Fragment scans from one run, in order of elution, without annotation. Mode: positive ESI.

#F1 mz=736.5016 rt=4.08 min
ABUNDANT, > 20 %:
219.1751; 497.3859; 580.5360; 695.3535; 695.5519
LESS ABUNDANT, 5–20 %:
326.3476; 350.3478; 532.4208; 678.4466; 695.5042

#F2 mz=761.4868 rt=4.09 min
ABUNDANT, > 20 %:
219.1746; 761.4852
LESS ABUNDANT, 5–20 %:
744.4586
LOW ABUNDANCE, ≤ 5 %:
179.1068; 393.2987; 688.3931

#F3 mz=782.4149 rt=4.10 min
ABUNDANT, > 20 %:
219.1746; 761.4869; 782.4139
LESS ABUNDANT, 5–20 %:
744.4609
LOW ABUNDANCE, ≤ 5 %:
179.1067; 688.4028

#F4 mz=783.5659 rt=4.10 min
ABUNDANT, > 20 %:
393.2967; 413.2635; 761.4810; 783.5773
LESS ABUNDANT, 5–20 %:
219.1749; 744.4592
LOW ABUNDANCE, ≤ 5 %:
688.3961

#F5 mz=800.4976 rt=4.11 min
ABUNDANT, > 20 %:
393.2961; 782.4147; 783.4172; 800.4967
LESS ABUNDANT, 5–20 %:
392.2887; 413.2658; 761.4813; 783.5779
LOW ABUNDANCE, ≤ 5 %:
59.0630; 391.2841

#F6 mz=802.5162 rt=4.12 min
ABUNDANT, > 20 %:
802.5099
LESS ABUNDANT, 5–20 %:
59.0631; 782.4145; 783.4146; 800.4956
LOW ABUNDANCE, ≤ 5 %:
391.2852; 392.2849; 393.2939; 413.2673; 783.5720

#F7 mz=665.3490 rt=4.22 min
ABUNDANT, > 20 %:
119.0851; 133.0636; 237.1639; 411.1871; 665.3474
LESS ABUNDANT, 5–20 %:
235.1503; 279.1263; 307.1212; 429.1824; 441.1821

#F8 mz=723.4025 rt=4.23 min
ABUNDANT, > 20 %:
665.3474; 723.3963
LESS ABUNDANT, 5–20 %:
59.0624; 237.1626
LOW ABUNDANCE, ≤ 5 %:
219.1745; 279.1217; 411.1798; 441.1945; 665.4626; 665.5063

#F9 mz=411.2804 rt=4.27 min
ABUNDANT, > 20 %:
338.3418; 405.3037
LESS ABUNDANT, 5–20 %:
149.0229; 321.3087; 338.2270; 369.2688; 405.3271; 405.3684
LOW ABUNDANCE, ≤ 5 %:
256.2634; 303.3023

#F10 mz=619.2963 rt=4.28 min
ABUNDANT, > 20 %:
430.3880; 619.2955
LESS ABUNDANT, 5–20 %:
174.1483; 297.2793
LOW ABUNDANCE, ≤ 5 %:
156.1390; 338.3468; 413.3685; 430.2422; 589.2864

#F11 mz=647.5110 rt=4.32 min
ABUNDANT, > 20 %:
184.0734; 326.3438; 577.3906; 594.4191; 647.5078
LESS ABUNDANT, 5–20 %:
343.2302; 416.3229; 443.3178; 594.4579; 594.4948

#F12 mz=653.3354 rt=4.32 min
ABUNDANT, > 20 %:
184.0724; 577.3895; 594.4222; 647.5088; 653.3381
LESS ABUNDANT, 5–20 %:
326.3463; 343.2221; 419.3201; 447.1745; 647.4565

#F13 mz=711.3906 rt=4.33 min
ABUNDANT, > 20 %:
577.3909; 594.4128; 647.5078; 653.3374; 711.3907
LESS ABUNDANT, 5–20 %:
59.0626; 326.3439; 447.1730; 594.4706; 647.4565

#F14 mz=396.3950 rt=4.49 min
ABUNDANT, > 20 %:
59.0634; 338.3416; 360.3251
LESS ABUNDANT, 5–20 %:
396.3950
LOW ABUNDANCE, ≤ 5 %:
303.3085; 321.3156

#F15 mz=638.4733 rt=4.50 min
ABUNDANT, > 20 %:
621.3098
LESS ABUNDANT, 5–20 %:
301.1415; 360.3243
LOW ABUNDANCE, ≤ 5 %:
321.0300; 338.3430; 377.0906; 638.4775

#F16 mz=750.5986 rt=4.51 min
ABUNDANT, > 20 %:
360.3237; 413.2664; 621.3093
LESS ABUNDANT, 5–20 %:
638.3403; 697.6592; 750.6011
LOW ABUNDANCE, ≤ 5 %:
301.1406; 697.5309

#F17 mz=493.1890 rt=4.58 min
ABUNDANT, > 20 %:
417.1600; 473.2250; 493.1919
LESS ABUNDANT, 5–20 %:
147.0204; 147.1171; 165.0316; 229.0027; 305.0350; 361.0993; 361.1925

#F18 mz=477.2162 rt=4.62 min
ABUNDANT, > 20 %:
335.1788; 417.1609
LESS ABUNDANT, 5–20 %:
223.0505; 271.2084; 279.1135; 361.0977; 419.1649
LOW ABUNDANCE, ≤ 5 %:
215.1417; 305.0345; 475.2316

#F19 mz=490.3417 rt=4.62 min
ABUNDANT, > 20 %:
335.1768; 417.1601; 473.3177
LESS ABUNDANT, 5–20 %:
223.0514; 271.2065; 279.1150; 305.0327; 361.0993; 361.1927; 419.1674

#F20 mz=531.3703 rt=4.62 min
ABUNDANT, > 20 %:
335.1756; 361.1935; 417.1574; 473.3184
LESS ABUNDANT, 5–20 %:
223.0547; 271.2100; 279.1144; 361.0968; 417.2571; 419.1634

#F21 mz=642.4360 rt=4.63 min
ABUNDANT, > 20 %:
223.0525; 279.1158; 397.0602; 453.1252; 509.1879; 621.3129; 625.3237
LESS ABUNDANT, 5–20 %:
271.2063; 433.1565; 565.2455

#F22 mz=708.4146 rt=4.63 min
ABUNDANT, > 20 %:
708.4177
LESS ABUNDANT, 5–20 %:
88.1130; 623.3207; 679.3686
LOW ABUNDANCE, ≤ 5 %:
510.1909; 511.1950; 566.2541; 567.2568; 622.3141; 706.1575

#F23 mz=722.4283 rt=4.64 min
ABUNDANT, > 20 %:
621.3134; 708.4192; 722.4308
LESS ABUNDANT, 5–20 %:
102.1284
LOW ABUNDANCE, ≤ 5 %:
509.1872; 565.2460

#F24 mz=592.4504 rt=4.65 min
ABUNDANT, > 20 %:
223.0516; 453.1201; 509.1872; 565.2513
LESS ABUNDANT, 5–20 %:
271.2051; 279.1170; 335.1787; 397.0623; 592.4540
LOW ABUNDANCE, ≤ 5 %:
241.0629

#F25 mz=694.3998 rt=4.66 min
ABUNDANT, > 20 %:
74.0982; 512.1978; 579.5310; 624.3215; 659.2695; 694.4001
LESS ABUNDANT, 5–20 %:
511.1927; 568.2637; 641.3495
LOW ABUNDANCE, ≤ 5 %:
567.2545

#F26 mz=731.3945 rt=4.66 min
ABUNDANT, > 20 %:
579.5383; 624.3182; 659.2719; 694.4006
LESS ABUNDANT, 5–20 %:
111.0928; 511.2006; 512.1967; 568.2620
LOW ABUNDANCE, ≤ 5 %:
694.5515; 731.4050

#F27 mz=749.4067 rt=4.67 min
ABUNDANT, > 20 %:
129.1031; 579.5342; 624.3225; 659.2656; 694.3977
LESS ABUNDANT, 5–20 %:
511.1972; 512.1962; 568.2637; 731.3929; 749.4090

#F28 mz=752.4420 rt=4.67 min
ABUNDANT, > 20 %:
132.1382; 624.3275; 694.4013; 752.4441
LESS ABUNDANT, 5–20 %:
184.0747; 579.5355; 659.2640; 749.4118; 750.5064; 750.5427

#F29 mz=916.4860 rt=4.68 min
ABUNDANT, > 20 %:
621.3091; 902.4982
LESS ABUNDANT, 5–20 %:
207.9979; 638.3390; 717.4846
LOW ABUNDANCE, ≤ 5 %:
694.4033; 695.5050; 752.4416; 815.4672; 916.4965

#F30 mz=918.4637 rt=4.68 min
ABUNDANT, > 20 %:
621.3101; 638.3379; 902.4980; 918.4636
LESS ABUNDANT, 5–20 %:
503.1844; 509.1884; 565.2488; 717.4839; 831.4255
LOW ABUNDANCE, ≤ 5 %:
623.3202

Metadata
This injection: run type: pooled QC
Study: Metabolomics Workbench ST000682 - GNPS - Retinal tissue knockout to study efflux of cholesterol (AGCA1/G1 double KO - TY and LysM cre) - part II
